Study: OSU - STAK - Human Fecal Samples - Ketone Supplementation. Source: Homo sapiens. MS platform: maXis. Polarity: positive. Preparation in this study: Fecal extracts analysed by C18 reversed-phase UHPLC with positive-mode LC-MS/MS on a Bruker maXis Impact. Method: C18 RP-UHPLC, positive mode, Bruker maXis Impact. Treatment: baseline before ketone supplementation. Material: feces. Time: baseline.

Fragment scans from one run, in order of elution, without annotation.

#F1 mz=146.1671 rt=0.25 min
69.0726 5
72.0843 2
84.0458 19
84.0824 28
86.0980 100
87.0452 6
87.1012 7
128.1060 4
144.1008 10

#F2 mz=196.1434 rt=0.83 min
69.0471 2
83.0623 14
95.0612 100
96.0623 5
109.0405 3
110.0714 15
111.0553 3
112.0879 23
113.0931 2
123.0419 14
138.0661 92
139.0683 7

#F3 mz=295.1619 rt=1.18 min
84.0460 6
84.0825 12
86.0983 18
110.0720 6
120.0815 42
123.0804 6
136.0642 8
149.0986 5
153.0511 7
162.0768 7
164.0919 100
165.0953 11
182.1256 7
198.0881 5
204.0941 5

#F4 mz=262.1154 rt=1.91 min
103.0556 14
109.0676 5
109.1010 4
120.0812 100
146.0598 5
188.0700 11
260.1349 5

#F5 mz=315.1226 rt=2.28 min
72.0833 24
84.0827 13
86.0984 10
105.0336 24
110.0717 8
116.0687 5
128.1065 5
129.0997 7
130.0860 6
134.0969 3
141.0623 4
148.1131 4
149.0594 100
150.0626 12
156.0767 3
171.1478 10
173.1280 14
190.0875 4
196.0636 4
196.0929 4

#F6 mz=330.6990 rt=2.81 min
70.0675 5
72.0841 7
74.0623 4
84.0454 5
84.0827 16
86.0979 33
105.0343 27
110.0721 10
120.0812 16
129.1012 29
130.0479 5
130.1068 4
136.0750 21
137.0923 5
140.0776 6
149.0592 100
150.0641 6
156.0744 5
185.1623 6
191.1142 4
201.1278 6
215.1385 9

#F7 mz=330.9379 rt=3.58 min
70.0682 3
84.0850 3
86.0980 3
105.0338 35
107.0492 3
120.0812 4
126.0914 4
144.0862 4
149.0591 100
150.0602 11
150.0914 3
157.1349 4
159.0908 3
166.0855 3
168.1004 4
170.1534 3
180.1001 7
200.0723 3
221.1051 3
247.1326 3
255.0652 6
271.1457 4

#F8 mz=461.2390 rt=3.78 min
126.0911 6
139.0499 4
150.0896 3
157.0598 11
166.0854 3
168.0764 2
168.1002 9
180.1009 100
181.1042 14
336.1535 6
336.2265 3
458.2894 5

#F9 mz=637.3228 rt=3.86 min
180.0999 2
343.1646 39
344.1717 100
345.1753 20
346.1769 4
468.2455 3
469.2561 20
470.2593 6
471.2641 2
512.2383 13
513.2429 4
637.3227 41

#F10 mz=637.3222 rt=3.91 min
86.0988 14
110.0722 13
120.0806 18
126.0904 13
129.1021 26
180.1002 46
215.1365 11
305.1829 12
311.0804 27
323.1539 15
325.1635 16
327.1422 17
327.1713 13
329.1553 19
333.0652 61
343.1642 67
344.1708 100
345.1765 19
469.2473 10
470.2541 17
512.2422 10
637.3214 58

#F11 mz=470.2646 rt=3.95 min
126.0914 5
156.0763 2
166.0854 7
180.1012 8
285.1579 5
303.1676 2
344.1727 12
345.1799 100
346.1828 23
347.1850 3
468.3073 3
470.2642 62

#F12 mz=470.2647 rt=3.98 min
83.0871 2
126.0910 6
156.0760 3
166.0857 7
180.1018 6
272.1516 3
285.1577 4
303.1695 2
344.1719 8
345.1799 100
346.1824 19
347.1866 3
468.3058 5
470.2641 51

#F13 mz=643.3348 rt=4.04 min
120.0822 16
126.0904 15
156.0737 15
180.1016 60
303.1658 17
305.1848 15
336.1490 16
345.1433 18
377.1699 90
378.1725 20
393.1631 22
416.1927 14
466.2278 25
470.2308 46
471.2305 23
484.2424 65
500.2396 100
501.2418 58
502.2504 45
518.2516 28
589.3085 15
609.3252 15

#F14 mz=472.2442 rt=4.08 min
124.0754 5
168.0650 7
180.1010 100
181.1044 12
303.1700 19
304.1728 4
345.1437 3
347.1595 20
348.1631 5

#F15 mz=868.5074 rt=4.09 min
86.0967 1
129.1020 1
180.1021 1
494.2247 1
545.3069 1
563.3054 1
868.5073 100

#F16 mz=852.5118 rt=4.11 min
852.5119 100

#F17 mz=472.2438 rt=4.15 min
124.0756 4
168.0649 6
180.1011 100
181.1030 11
303.1694 11
304.1720 2
345.1436 7
347.1599 17
348.1628 5

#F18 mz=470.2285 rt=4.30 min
126.0906 2
180.0999 12
327.1340 3
345.1438 100
346.1464 23
347.1499 4

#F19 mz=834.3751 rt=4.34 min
180.1008 100
181.1042 12
305.1845 15
306.1891 2
530.1959 14
531.1984 5

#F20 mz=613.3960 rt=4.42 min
122.0963 5
126.0914 3
164.1065 6
180.1011 17
181.1073 6
182.1166 100
183.1198 12
247.1791 23
248.1815 4
289.1900 6
303.1679 3
304.1721 2
307.2005 89
308.2045 17
309.2054 2
329.1818 3

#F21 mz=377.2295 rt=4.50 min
97.0642 7
101.0607 4
120.0820 4
124.0770 3
135.0783 5
138.0904 3
139.0372 8
153.0570 3
161.1331 5
169.1047 4
173.1143 3
180.1020 9
195.0848 5
204.0964 3
261.1805 19
359.2217 8
360.2196 5
377.2280 100

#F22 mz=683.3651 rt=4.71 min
126.0918 5
168.1017 3
176.1078 3
180.1002 5
192.1011 6
194.1166 33
195.1189 3
204.1015 9
220.0968 8
222.1111 3
248.0901 3
266.1011 100
267.1031 15
268.1088 3
293.1866 5
303.1687 19
304.1720 4
319.2007 22
320.2018 5
345.1833 3
391.1845 17
595.3528 4

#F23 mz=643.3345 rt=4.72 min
145.0490 8
163.0589 4
168.0652 7
180.1011 100
181.1032 37
182.1066 5
303.1689 6
305.1836 8
308.1110 5
319.2260 16
320.2301 4
331.1646 6
347.1587 26
348.1621 34
349.1641 4
375.1535 3
393.1654 8
433.1956 5
471.2686 9
484.2365 4
500.2367 4
502.2558 4

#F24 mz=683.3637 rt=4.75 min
126.0910 6
168.1027 4
176.1051 3
180.1007 6
192.1039 3
194.1177 29
204.1017 13
220.0964 5
266.1011 100
267.1051 20
268.1094 4
293.1855 5
303.1713 20
304.1692 3
319.2001 24
320.2058 4
345.1774 3
391.1863 17
392.1925 3
470.2636 5
595.3531 5
681.3445 3

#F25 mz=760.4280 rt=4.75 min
180.1014 5
343.1644 100
344.1680 22
345.1707 3
456.2477 3
461.2383 2
466.2329 3
468.2487 35
469.2512 10
470.2567 3
472.2552 2
758.4158 5
760.4296 41

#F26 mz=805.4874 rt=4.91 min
148.1118 26
165.1364 7
180.1011 100
181.1022 9
192.1001 6
209.1266 37
210.1294 6
293.1847 6
303.1721 4
305.1856 46
306.1875 7
388.2214 20
389.2257 5
397.1808 5
401.1776 4
413.1747 3
501.3061 14
502.3126 4
513.3074 92
514.3071 29
515.3085 4
595.3452 5

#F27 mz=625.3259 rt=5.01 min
393.9707 2
455.9863 3
464.2177 3
475.9944 3
477.9872 5
482.2284 3
500.2395 5
540.0056 14
541.0109 2
558.0151 4
622.0287 100
623.0318 24
625.3231 3

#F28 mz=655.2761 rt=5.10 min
97.0673 3
111.0824 3
123.0406 4
137.0537 4
138.0618 3
180.1012 17
209.0762 3
267.1148 7
279.1184 4
291.1642 5
301.1495 4
323.1499 4
337.1043 4
351.1838 3
367.1734 4
381.1479 3
383.2090 4
496.2255 3
617.3276 4
652.3941 4
653.4596 4
655.2775 100

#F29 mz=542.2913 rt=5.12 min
107.0867 3
123.0810 3
126.0941 3
162.1125 100
163.1159 9
175.1148 3
175.1434 3
180.1008 3
181.0835 4
193.0841 3
195.0877 5
229.1329 5
230.1385 3
289.1548 11
290.1558 3
339.1724 9
353.1522 3
354.2163 3
381.1862 3
414.2390 13
415.2443 6
483.2156 15

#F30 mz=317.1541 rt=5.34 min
79.0539 4
97.0652 4
105.0334 34
121.0620 4
121.0907 7
124.0750 5
137.0959 4
138.0914 6
147.0666 4
149.0590 100
150.0677 7
165.0880 6
180.1007 78
181.1042 9
204.0332 12
206.0466 13
222.0415 9
224.0580 9
240.0550 19
242.0712 12
